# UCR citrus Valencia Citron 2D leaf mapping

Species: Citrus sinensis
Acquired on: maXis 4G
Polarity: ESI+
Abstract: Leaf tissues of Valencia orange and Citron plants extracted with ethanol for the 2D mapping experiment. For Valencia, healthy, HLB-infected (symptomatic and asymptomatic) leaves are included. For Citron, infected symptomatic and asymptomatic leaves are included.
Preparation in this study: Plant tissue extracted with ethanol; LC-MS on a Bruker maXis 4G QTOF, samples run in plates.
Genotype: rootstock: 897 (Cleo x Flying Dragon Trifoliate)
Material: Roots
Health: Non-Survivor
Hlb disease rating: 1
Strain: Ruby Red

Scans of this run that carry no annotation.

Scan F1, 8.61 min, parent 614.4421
INTENSE at m/z 614.444.
MODERATE at m/z 337.108; 435.331; 612.434.
FAINT at m/z 81.067; 105.070; 159.115; 171.120; 211.149; 225.165; 230.211; 338.106; 537.392; 612.389.

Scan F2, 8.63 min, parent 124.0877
INTENSE at m/z 124.089.
MODERATE at m/z 99.956.
FAINT at m/z 115.968.

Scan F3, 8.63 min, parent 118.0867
INTENSE at m/z 118.087.
FAINT at m/z 94.944.

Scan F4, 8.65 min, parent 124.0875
INTENSE at m/z 124.087.
MODERATE at m/z 109.031.

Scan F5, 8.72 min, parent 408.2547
INTENSE at m/z 408.256.
MODERATE at m/z 173.094; 187.073; 230.117; 246.110.
FAINT at m/z 119.087; 122.033; 152.075; 180.070; 218.122; 237.156; 287.133; 359.114; 368.225.

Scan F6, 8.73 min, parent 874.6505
INTENSE at m/z 595.397; 596.401.
MODERATE at m/z 302.243; 493.325.
FAINT at m/z 133.101; 262.778; 303.252; 363.280; 494.332; 595.286; 597.398; 598.405; 613.411; 636.433.

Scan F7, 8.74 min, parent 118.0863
INTENSE at m/z 118.086.
MODERATE at m/z 89.370.

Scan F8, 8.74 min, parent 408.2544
INTENSE at m/z 408.254.
MODERATE at m/z 86.027; 130.162; 137.087; 152.072; 161.130; 187.078; 229.103; 246.034; 246.116; 247.118; 337.223; 363.203; 373.147.

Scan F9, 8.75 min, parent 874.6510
INTENSE at m/z 595.398.
MODERATE at m/z 302.247; 493.330; 596.400.
FAINT at m/z 303.242; 493.264; 494.337; 593.379; 595.301; 596.295; 597.404; 613.417; 614.414; 615.413.

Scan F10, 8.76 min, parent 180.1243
INTENSE at m/z 101.951; 116.966; 123.080; 128.992; 139.010; 151.957; 158.978; 169.123; 174.025; 177.790; 178.120.

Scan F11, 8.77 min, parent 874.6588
INTENSE at m/z 595.397; 596.401.
MODERATE at m/z 302.244; 493.329.
FAINT at m/z 303.253; 381.277; 494.336; 511.322; 596.343; 597.405; 598.415; 613.412; 614.401; 636.422.

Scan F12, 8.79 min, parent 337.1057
INTENSE at m/z 337.106.
MODERATE at m/z 95.088.
FAINT at m/z 105.032; 129.067; 165.156; 169.035; 177.042; 207.881; 248.013; 260.139; 300.085; 307.665; 315.664; 324.179.

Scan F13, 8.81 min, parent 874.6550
INTENSE at m/z 595.397; 596.401.
MODERATE at m/z 302.246.
FAINT at m/z 303.250; 333.055; 421.285; 493.332; 494.339; 595.258; 596.308; 597.399; 598.395; 636.421; 722.785.

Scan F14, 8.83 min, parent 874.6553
INTENSE at m/z 595.399; 596.401.
MODERATE at m/z 302.245; 493.327; 597.410.
FAINT at m/z 302.203; 303.254; 381.277; 383.286; 473.728; 494.329; 592.267; 595.292; 614.411.

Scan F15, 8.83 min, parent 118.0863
INTENSE at m/z 118.088.
MODERATE at m/z 94.941.
FAINT at m/z 79.054; 90.904.

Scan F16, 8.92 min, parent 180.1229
INTENSE at m/z 95.084; 107.090; 131.003; 133.102; 141.020; 169.118; 176.973; 177.844.
MODERATE at m/z 161.120.

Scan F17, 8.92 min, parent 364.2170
INTENSE at m/z 336.223; 364.217.
MODERATE at m/z 332.938; 337.222.
FAINT at m/z 77.001; 82.944; 234.887; 252.949; 302.237; 315.907; 318.192; 333.207; 334.139; 339.177.

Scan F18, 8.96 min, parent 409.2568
INTENSE at m/z 409.257.
MODERATE at m/z 91.078; 159.964; 359.264.
FAINT at m/z 140.988; 175.031; 233.062; 285.180; 294.923; 302.254; 347.022; 366.849; 387.078; 387.243.

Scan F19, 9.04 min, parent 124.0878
INTENSE at m/z 124.087.
FAINT at m/z 115.966.

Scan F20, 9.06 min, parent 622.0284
INTENSE at m/z 622.025.
MODERATE at m/z 540.002.
FAINT at m/z 191.102; 264.925; 267.944; 292.839; 316.941; 373.018; 389.138; 414.871; 455.981; 486.369; 550.840; 619.361.

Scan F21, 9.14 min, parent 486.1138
INTENSE at m/z 486.111.
MODERATE at m/z 175.045; 220.108; 224.079; 227.043; 228.043; 228.953; 229.086; 230.086; 256.265; 265.083; 277.202; 300.059; 453.659.

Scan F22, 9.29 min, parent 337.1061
INTENSE at m/z 337.102.
MODERATE at m/z 97.064; 126.100; 320.173; 323.303.
FAINT at m/z 142.071; 194.862; 204.887; 302.363; 303.918; 308.908; 321.019; 335.117; 335.201.

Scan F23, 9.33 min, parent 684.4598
INTENSE at m/z 335.125; 403.189.
MODERATE at m/z 334.120; 336.134; 404.191.
FAINT at m/z 304.261; 305.260; 334.056; 335.072; 336.091; 337.136; 402.467; 405.199; 421.198.

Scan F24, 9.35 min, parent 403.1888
INTENSE at m/z 335.125; 338.234; 403.193.
MODERATE at m/z 141.091; 223.113; 303.008; 334.127; 338.996; 365.254; 366.182; 366.222; 382.769; 384.209; 401.286.

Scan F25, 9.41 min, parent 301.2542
INTENSE at m/z 282.281; 301.253.
MODERATE at m/z 265.255; 266.260; 283.283.
FAINT at m/z 95.085; 97.099; 139.115; 165.170; 188.136; 197.138; 202.076; 226.222; 247.241.

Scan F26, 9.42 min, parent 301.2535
INTENSE at m/z 282.281; 301.252.
MODERATE at m/z 97.103; 100.077; 179.129; 247.244; 283.281.
FAINT at m/z 81.073; 170.139; 184.071; 184.168; 191.182; 265.256; 284.295.

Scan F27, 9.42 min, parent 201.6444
INTENSE at m/z 179.131; 188.134; 190.137.
MODERATE at m/z 116.051; 123.009; 155.980; 169.831; 170.969; 178.827; 179.916; 184.012; 191.067; 195.048; 199.119.

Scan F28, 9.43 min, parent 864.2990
INTENSE at m/z 301.254; 301.755; 304.261; 582.528; 583.022.
MODERATE at m/z 295.242; 305.265; 441.888; 442.390; 442.889; 583.530; 584.035; 585.531; 604.053.

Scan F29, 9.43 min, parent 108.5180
INTENSE at m/z 86.012; 87.006; 96.011; 97.011.

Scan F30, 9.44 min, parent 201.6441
INTENSE at m/z 109.100; 134.962; 134.985; 140.952; 155.972; 157.020; 169.850; 170.122; 173.056; 182.004; 187.820; 188.137; 190.122.
MODERATE at m/z 177.982.

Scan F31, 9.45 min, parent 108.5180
INTENSE at m/z 87.005; 96.008; 98.014.

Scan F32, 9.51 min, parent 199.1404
INTENSE at m/z 109.100; 128.948; 132.958; 157.001; 160.182; 163.145; 176.971; 177.953; 178.014; 178.798; 181.131; 182.965; 189.844; 196.069.

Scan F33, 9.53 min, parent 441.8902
INTENSE at m/z 301.253; 301.755; 441.896.
MODERATE at m/z 198.077; 302.255; 304.253; 353.210; 415.292.
FAINT at m/z 170.122; 179.128; 217.041; 229.073; 235.029; 284.145.

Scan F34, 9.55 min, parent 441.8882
INTENSE at m/z 301.254; 441.890.
MODERATE at m/z 179.130; 301.757; 302.253.
FAINT at m/z 171.029; 189.177; 202.255; 230.944; 302.755; 310.270; 338.240; 350.201; 439.286.

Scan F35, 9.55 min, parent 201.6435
INTENSE at m/z 179.129; 188.136; 190.141; 199.141.
MODERATE at m/z 103.074; 107.951; 170.106; 170.123; 179.020; 180.124; 183.969; 184.066; 187.833; 199.041.

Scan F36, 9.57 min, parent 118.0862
INTENSE at m/z 118.089.
MODERATE at m/z 94.943; 104.937.
FAINT at m/z 76.932.

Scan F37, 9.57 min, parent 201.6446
INTENSE at m/z 137.033; 150.018; 170.119; 177.949; 178.121; 178.853; 179.127; 184.064; 187.823; 188.126; 188.151; 190.132; 191.145.
MODERATE at m/z 187.960.

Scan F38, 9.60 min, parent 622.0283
INTENSE at m/z 338.111; 622.026.
MODERATE at m/z 243.177; 285.953; 337.110; 340.114; 393.977.
FAINT at m/z 177.000; 225.024; 268.008; 312.169; 313.146; 331.957; 558.026.

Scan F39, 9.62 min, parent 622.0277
INTENSE at m/z 337.103; 622.025.
MODERATE at m/z 337.148; 338.106; 350.960; 428.961; 540.004.
FAINT at m/z 125.012; 150.977; 190.974; 222.875; 287.952; 288.995; 620.241.

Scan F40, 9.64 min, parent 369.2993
INTENSE at m/z 369.301.
MODERATE at m/z 141.096; 249.137.
FAINT at m/z 99.989; 155.974; 195.008; 208.873; 228.932; 241.984; 302.075; 312.088; 324.074; 345.888; 348.117.

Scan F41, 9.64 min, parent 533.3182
INTENSE at m/z 250.160.
MODERATE at m/z 234.127; 235.138; 251.159.
FAINT at m/z 181.092; 194.102; 220.113; 221.119; 252.167; 304.263; 358.010; 414.199; 445.261; 533.319.

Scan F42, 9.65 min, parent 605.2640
INTENSE at m/z 338.101; 605.264.
MODERATE at m/z 250.160; 310.110; 587.252.
FAINT at m/z 234.126; 242.051; 310.066; 311.110; 323.078; 339.106; 517.080; 588.254; 589.273.

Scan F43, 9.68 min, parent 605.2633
INTENSE at m/z 338.103; 605.269.
MODERATE at m/z 233.118; 250.159; 310.107; 339.098; 340.118; 587.250; 588.259.
FAINT at m/z 242.042; 336.092; 337.102; 403.910; 453.793.

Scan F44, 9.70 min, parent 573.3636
INTENSE at m/z 241.217.
MODERATE at m/z 187.098; 242.224; 258.833; 373.188; 428.303.
FAINT at m/z 176.897; 242.811; 339.858; 427.308; 529.200; 537.012; 552.356; 571.260.

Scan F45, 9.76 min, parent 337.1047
INTENSE at m/z 337.100.
MODERATE at m/z 97.107; 138.996; 151.114; 163.154; 242.964; 301.289; 305.048; 313.080; 332.270; 335.256.
FAINT at m/z 246.897; 293.165; 299.241.

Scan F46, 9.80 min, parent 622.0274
INTENSE at m/z 622.024.
MODERATE at m/z 245.940; 289.946; 309.946; 311.955; 477.972; 618.784.
FAINT at m/z 246.926; 303.966; 338.101; 415.844; 424.006; 430.077; 590.318.

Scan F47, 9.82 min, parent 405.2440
INTENSE at m/z 189.055; 255.104; 269.123; 405.242.
MODERATE at m/z 131.048; 159.046; 163.147; 190.057; 203.078; 256.108; 257.115; 270.122; 281.118; 325.177.

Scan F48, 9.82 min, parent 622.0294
INTENSE at m/z 622.032.
MODERATE at m/z 245.936; 331.954; 333.948.
FAINT at m/z 243.940; 246.928; 312.164; 376.439; 412.683; 476.990; 478.003; 544.888; 578.093; 590.807.

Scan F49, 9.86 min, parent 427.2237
INTENSE at m/z 427.226.
FAINT at m/z 145.978; 147.081; 162.913; 219.017; 242.847; 263.909; 265.087; 342.808; 343.815; 346.822; 367.215; 387.221; 402.940.

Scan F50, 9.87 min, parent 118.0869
INTENSE at m/z 118.088.
MODERATE at m/z 86.946.
FAINT at m/z 94.940.

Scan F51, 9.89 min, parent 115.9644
INTENSE at m/z 115.964.
MODERATE at m/z 74.936; 83.953; 92.948; 95.950; 101.009.
FAINT at m/z 113.145.

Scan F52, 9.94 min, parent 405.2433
INTENSE at m/z 163.150; 189.055; 243.103; 255.102; 269.118; 405.240.
MODERATE at m/z 199.040; 203.072; 229.088; 256.108; 271.130; 281.118; 295.132; 323.166.

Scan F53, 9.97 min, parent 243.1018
INTENSE at m/z 243.104.
MODERATE at m/z 117.072; 131.050; 149.013; 177.972; 187.047; 199.123; 200.109; 201.059; 210.073; 213.059; 215.104; 221.012; 238.921.

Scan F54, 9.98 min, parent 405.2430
INTENSE at m/z 163.148; 189.054; 255.103; 269.119; 281.117; 405.244.
MODERATE at m/z 131.049; 190.057; 203.072; 229.090; 243.103; 256.107; 270.121; 309.152.

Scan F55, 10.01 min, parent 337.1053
INTENSE at m/z 337.105.
FAINT at m/z 132.060; 148.953; 167.001; 170.159; 173.021; 185.013; 201.980; 252.859; 261.067; 275.838; 276.925; 332.961; 335.201.

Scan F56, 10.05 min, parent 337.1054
INTENSE at m/z 337.103.
MODERATE at m/z 166.084; 185.024; 279.076; 331.203; 335.174.
FAINT at m/z 147.017; 159.032; 204.070; 221.037; 241.207; 303.225; 335.222; 335.339.

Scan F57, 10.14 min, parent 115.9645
INTENSE at m/z 115.966.
MODERATE at m/z 75.025; 92.954.

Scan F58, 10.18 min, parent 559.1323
INTENSE at m/z 559.134.
MODERATE at m/z 223.064; 357.064; 373.098.
FAINT at m/z 224.069; 225.026; 225.049; 227.021; 287.011; 299.058; 356.082; 371.104; 372.103; 374.107.

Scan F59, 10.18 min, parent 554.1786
INTENSE at m/z 223.065; 225.044; 285.012; 299.061; 355.070; 371.103.
MODERATE at m/z 224.063; 226.043; 281.048; 283.031; 286.002; 356.071; 372.104; 374.094.

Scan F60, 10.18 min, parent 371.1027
INTENSE at m/z 91.059; 355.070.
MODERATE at m/z 226.955; 235.988; 266.998; 268.007; 268.985; 285.011; 299.061; 300.065; 303.031; 322.894; 356.068; 371.102.

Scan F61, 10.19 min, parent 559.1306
INTENSE at m/z 559.132.
MODERATE at m/z 373.097.
FAINT at m/z 223.066; 225.060; 227.041; 287.008; 297.080; 299.065; 300.060; 301.060; 357.065; 371.103; 372.104; 374.103.

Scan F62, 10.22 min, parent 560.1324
INTENSE at m/z 560.132.
MODERATE at m/z 373.101; 374.101.
FAINT at m/z 223.065; 224.063; 225.041; 225.063; 226.046; 227.040; 301.058; 357.073; 358.069; 372.101; 375.099.

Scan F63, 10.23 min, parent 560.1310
INTENSE at m/z 560.134.
MODERATE at m/z 223.061; 225.039; 225.060; 373.097; 374.093.
FAINT at m/z 226.057; 286.010; 300.070; 301.065; 302.063; 357.063; 358.070; 375.090.

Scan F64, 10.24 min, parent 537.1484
INTENSE at m/z 223.065; 225.045; 285.010; 299.061; 355.073; 371.099; 372.101.
MODERATE at m/z 227.020; 251.067; 266.995; 297.076; 306.272; 306.309; 356.073.

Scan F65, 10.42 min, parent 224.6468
INTENSE at m/z 116.971; 139.990; 184.991; 200.131.
MODERATE at m/z 127.097; 141.987; 177.047; 182.963; 183.169; 186.034; 203.036; 209.195; 213.131; 220.905.

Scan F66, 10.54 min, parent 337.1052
INTENSE at m/z 337.104.
MODERATE at m/z 87.041; 190.898; 261.264; 329.961.
FAINT at m/z 121.040; 180.056; 198.043; 218.882; 288.882; 309.840; 311.880; 326.710.

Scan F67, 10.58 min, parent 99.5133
INTENSE at m/z 96.014; 97.012; 97.031; 97.131.

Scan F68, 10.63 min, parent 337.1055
INTENSE at m/z 337.105.
MODERATE at m/z 133.101; 266.117; 309.918.
FAINT at m/z 146.081; 149.048; 151.146; 209.159; 237.143; 279.886; 292.856; 298.308; 326.925; 335.265.

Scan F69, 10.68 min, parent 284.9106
INTENSE at m/z 116.972; 238.884; 251.909; 261.891; 263.891; 279.906.
MODERATE at m/z 151.001; 175.989; 196.113; 210.889; 233.920; 241.093; 262.894; 283.289.

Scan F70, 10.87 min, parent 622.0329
INTENSE at m/z 622.026.
MODERATE at m/z 121.128; 247.934.
FAINT at m/z 126.017; 305.206; 330.968; 365.986; 393.968; 540.024; 541.009; 554.603; 555.627; 581.298; 618.407.

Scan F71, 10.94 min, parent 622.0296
INTENSE at m/z 622.032.
MODERATE at m/z 218.098; 289.947; 330.884; 351.956; 462.851.
FAINT at m/z 245.935; 269.938; 306.848; 307.944; 309.295; 442.714; 475.981; 620.079.

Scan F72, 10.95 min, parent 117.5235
INTENSE at m/z 85.944; 94.028.

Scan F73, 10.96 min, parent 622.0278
INTENSE at m/z 622.030.
MODERATE at m/z 243.943; 287.948; 540.013; 558.027.
FAINT at m/z 117.954; 155.011; 207.978; 230.923; 326.989; 541.626; 542.671; 558.633; 589.559.

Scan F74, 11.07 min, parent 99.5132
INTENSE at m/z 97.009.
MODERATE at m/z 92.949.
FAINT at m/z 79.000.

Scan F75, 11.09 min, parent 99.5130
INTENSE at m/z 74.939; 87.005; 88.004; 89.009; 97.011; 98.007.
MODERATE at m/z 97.038.

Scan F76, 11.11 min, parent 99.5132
INTENSE at m/z 88.005; 97.011.
MODERATE at m/z 88.067; 88.125; 92.948.

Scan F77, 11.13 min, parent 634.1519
INTENSE at m/z 634.154.
MODERATE at m/z 225.042; 338.102; 373.099; 374.103; 587.254; 588.264.
FAINT at m/z 226.052; 227.040; 310.109; 356.077; 357.064; 358.073; 375.102.

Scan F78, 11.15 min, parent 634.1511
INTENSE at m/z 634.152.
MODERATE at m/z 357.069; 372.103; 373.105; 374.100.
FAINT at m/z 223.061; 300.069; 301.059; 338.107; 356.070; 358.067; 359.067; 447.121; 589.281.

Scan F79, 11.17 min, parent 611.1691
INTENSE at m/z 355.071; 371.104.
MODERATE at m/z 149.043; 167.054; 223.065; 225.045; 285.011; 299.064; 303.016; 356.071; 360.032; 372.104; 373.101; 429.090.

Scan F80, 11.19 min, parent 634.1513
INTENSE at m/z 252.180; 310.108; 338.101; 589.271; 590.269; 634.158.
MODERATE at m/z 185.890; 226.051; 251.164; 261.121; 339.106; 358.067; 590.303; 591.280.

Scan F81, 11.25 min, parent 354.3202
INTENSE at m/z 312.327; 313.330.
MODERATE at m/z 331.302; 354.322.
FAINT at m/z 75.028; 77.000; 102.092; 131.051; 133.971; 294.366; 309.809; 312.959; 349.314; 350.324.

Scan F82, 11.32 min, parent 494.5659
INTENSE at m/z 494.570.
FAINT at m/z 95.084; 214.843; 253.936; 270.312; 284.119; 287.140; 332.151; 358.808; 408.689; 411.845; 426.702; 445.724; 475.155.

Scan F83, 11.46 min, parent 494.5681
INTENSE at m/z 494.567.
FAINT at m/z 154.081; 163.913; 348.809; 376.748; 411.797; 419.254; 435.740; 435.886; 450.768; 450.838; 451.785; 458.514; 474.315.

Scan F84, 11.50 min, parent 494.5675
INTENSE at m/z 494.568.
FAINT at m/z 168.067; 184.887; 187.018; 190.901; 223.128; 284.812; 340.361; 346.782; 427.710; 448.733; 466.842; 474.326; 476.205.

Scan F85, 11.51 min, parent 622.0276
INTENSE at m/z 622.027.
MODERATE at m/z 247.933; 253.809; 476.000; 540.016.
FAINT at m/z 87.063; 151.150; 184.885; 229.920; 351.970; 384.745; 393.967; 488.653; 620.032.

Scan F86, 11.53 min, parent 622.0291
INTENSE at m/z 622.024.
MODERATE at m/z 101.079; 106.024; 161.132; 162.908; 187.941; 191.892; 225.922; 372.795; 531.878; 537.632; 540.000; 557.628; 558.018.

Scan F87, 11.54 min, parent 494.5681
INTENSE at m/z 494.565.
FAINT at m/z 115.961; 162.907; 242.217; 284.274; 284.816; 408.733; 413.734; 422.715; 428.034; 451.177; 458.690; 477.817; 492.274.

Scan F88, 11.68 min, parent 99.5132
INTENSE at m/z 97.010.
MODERATE at m/z 79.000; 83.068; 88.008; 98.008.

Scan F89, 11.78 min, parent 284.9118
INTENSE at m/z 233.901; 238.880; 261.898; 279.910.
MODERATE at m/z 192.877; 198.097; 211.887; 228.898; 234.903; 235.899; 256.899; 262.895; 266.251; 283.287.

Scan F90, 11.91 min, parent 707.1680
INTENSE at m/z 707.168.
MODERATE at m/z 301.062; 360.028; 371.098; 447.109.
FAINT at m/z 223.064; 285.010; 299.065; 351.916; 355.064; 356.080; 357.053; 373.098; 446.112.

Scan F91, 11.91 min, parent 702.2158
INTENSE at m/z 223.062; 225.045; 285.009; 299.063; 355.069; 356.071; 371.102; 445.124.
MODERATE at m/z 207.034; 297.081; 357.065; 359.027; 429.089; 702.211.
